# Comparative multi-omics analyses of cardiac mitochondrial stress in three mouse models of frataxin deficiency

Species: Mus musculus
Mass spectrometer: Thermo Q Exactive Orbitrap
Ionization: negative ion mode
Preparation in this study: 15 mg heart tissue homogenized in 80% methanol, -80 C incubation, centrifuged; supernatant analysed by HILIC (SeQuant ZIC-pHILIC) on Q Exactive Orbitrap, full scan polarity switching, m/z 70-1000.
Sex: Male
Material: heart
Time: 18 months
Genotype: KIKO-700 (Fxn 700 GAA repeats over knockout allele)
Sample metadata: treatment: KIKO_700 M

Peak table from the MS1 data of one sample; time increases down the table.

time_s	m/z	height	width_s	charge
587	370.054	3.8e4	5	-
587	291.027	2.7e4	54	-
587	275.054	2.5e4	17	-
587	190.051	1.8e4	82	-
587	177.048	1.7e4	5	-
587	152.002	1.6e4	10	-
587	228.051	1.5e4	12	-
587	277.144	1.5e4	12	-
588	348.087	5.6e4	11	-
588	190.018	4.5e4	7	-
588	365.116	3.9e4	5	-
588	341.072	3.0e4	5	-
588	163.999	1.2e4	13	-
590	436.165	7.3e4	7	-
590	135.031	6.9e4	11	-
590	274.177	5.8e4	13	-
590	152.044	5.7e4	14	-
590	343.122	3.9e4	21	-
590	162.041	3.5e4	31	-
590	234.062	2.6e4	31	-
590	125.900	1.8e4	11	-
590	319.091	1.7e4	6	-
590	245.043	1.6e4	10	-
591	187.097	1.2e5	14	1
591	149.045	1.0e5	12	-
591	192.051	6.5e4	12	-
591	359.099	5.1e4	23	-
591	310.115	3.6e4	11	-
591	308.116	3.5e4	9	-
591	341.150	2.9e4	27	-
591	211.084	2.4e4	10	-
591	561.217	2.1e4	12	-
591	143.054	1.7e4	31	-
591	127.999	1.6e4	9	-
591	170.082	1.4e4	18	-
592	211.039	8.7e4	11	-
592	292.072	4.6e4	12	-
592	676.321	4.6e4	26	-
592	545.253	3.5e4	26	-
592	285.076	2.7e4	10	-
592	203.104	2.3e4	11	-
592	253.035	2.2e4	12	-
592	807.390	2.1e4	19	-
592	109.008	1.8e4	11	-
592	116.043	1.7e4	9	-
592	192.103	1.6e4	14	-
592	145.041	1.6e4	23	-
592	181.050	1.6e4	18	-
593	430.147	6.7e4	24	-
593	414.170	4.8e4	22	-
593	111.028	1.7e4	12	-
593	185.045	1.5e4	20	-
593	419.178	1.3e4	5	-
595	649.303	4.2e4	13	-
595	89.002	3.5e4	30	-
595	559.246	3.0e4	22	-
595	132.038	1.7e4	42	-
596	130.023	1.1e5	5	-
596	154.026	4.2e4	34	-
596	180.041	3.9e4	26	-
596	141.980	3.1e4	13	-
596	238.050	2.9e4	11	-
596	692.285	2.1e4	21	-
596	518.234	1.6e4	6	-
597	302.055	1.2e5	13	-
597	212.053	1.6e4	11	-
597	138.039	1.4e4	19	-
598	297.108	1.1e5	21	-
598	288.051	1.1e5	27	-
598	130.102	1.0e5	7	-
598	130.069	9.4e4	16	-
598	189.088	7.8e4	13	-
598	272.074	5.5e4	22	-
598	262.128	5.0e4	11	-
598	299.105	4.5e4	21	-
598	190.072	3.9e4	8	-
598	265.104	3.4e4	12	-
598	212.023	2.7e4	8	-
598	199.170	2.2e4	106	-
598	181.025	2.1e4	20	-
598	153.055	1.9e4	40	-
598	158.127	1.9e4	13	-
598	111.045	1.6e4	10	-
599	168.036	1.1e5	19	-
599	206.030	7.9e4	22	-
599	165.040	5.9e4	13	-
599	690.316	5.2e4	23	-
599	112.047	4.6e4	10	-
599	161.056	3.3e4	12	-
599	182.046	3.2e4	131	-
599	299.087	2.9e4	26	-
599	89.003	2.6e4	10	-
599	228.039	2.2e4	21	-
599	128.040	2.1e4	23	-
599	114.002	1.8e4	104	-
599	195.041	1.8e4	12	-
599	173.056	1.4e4	10	-
601	97.028	4.7e4	15	-
601	254.034	3.6e4	20	-
601	221.066	3.0e4	53	-
